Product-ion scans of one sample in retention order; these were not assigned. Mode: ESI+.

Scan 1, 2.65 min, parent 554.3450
strong (>30%): 109.100 139.075 167.069 237.114 503.335 519.333
medium (5-30%): 125.096 173.133 195.098 501.314

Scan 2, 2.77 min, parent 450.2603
strong (>30%): 132.101 219.113 350.206 397.270 415.284 433.293
medium (5-30%): 193.087 203.139 295.170 434.290

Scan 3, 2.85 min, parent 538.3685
strong (>30%): 221.118 467.311 485.318 503.336 521.352 538.362
medium (5-30%): 133.103 149.131 469.331 504.333

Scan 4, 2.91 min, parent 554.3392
strong (>30%): 229.121 237.106 503.332
medium (5-30%): 99.044 107.084 109.064 139.073 165.091 167.070 221.116

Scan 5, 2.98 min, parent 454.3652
strong (>30%): 454.365
medium (5-30%): 419.275 437.295 437.301
weak (<5%): 401.270 401.279 419.240 419.308 435.300 436.285

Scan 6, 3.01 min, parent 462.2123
strong (>30%): 385.163
medium (5-30%): 137.058 161.059 293.117 325.139 353.137 386.166 409.272 427.281 445.293

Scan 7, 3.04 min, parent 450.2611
strong (>30%): 132.101 219.112 350.207 397.269 415.280 433.294
medium (5-30%): 191.114 295.167 313.178 394.197

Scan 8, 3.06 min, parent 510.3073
strong (>30%): 177.089
medium (5-30%): 137.059 175.072 178.092 191.107 439.360 457.331 475.360 475.374 510.307

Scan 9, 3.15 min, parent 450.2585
strong (>30%): 132.101 191.114 219.111 350.205 397.271 415.280 433.292
medium (5-30%): 203.139 263.099 394.191

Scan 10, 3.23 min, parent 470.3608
strong (>30%): 470.361
medium (5-30%): 453.311 453.326
weak (<5%): 411.285 417.305 435.284 435.318 452.277 452.323 453.263

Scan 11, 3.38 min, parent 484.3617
strong (>30%): 111.078 349.273 391.285 415.318 433.330 449.312 467.274 467.309
medium (5-30%): 173.129 431.311

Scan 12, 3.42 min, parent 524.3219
strong (>30%): 191.106
medium (5-30%): 151.074 175.112 192.109 455.344 471.339 473.358 489.355 507.366 524.319

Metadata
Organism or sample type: Euphorbia platyclada
MS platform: Maxis II q-TOF
Preparation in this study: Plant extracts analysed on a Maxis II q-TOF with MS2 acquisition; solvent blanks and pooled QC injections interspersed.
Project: Various plant parts
Accession: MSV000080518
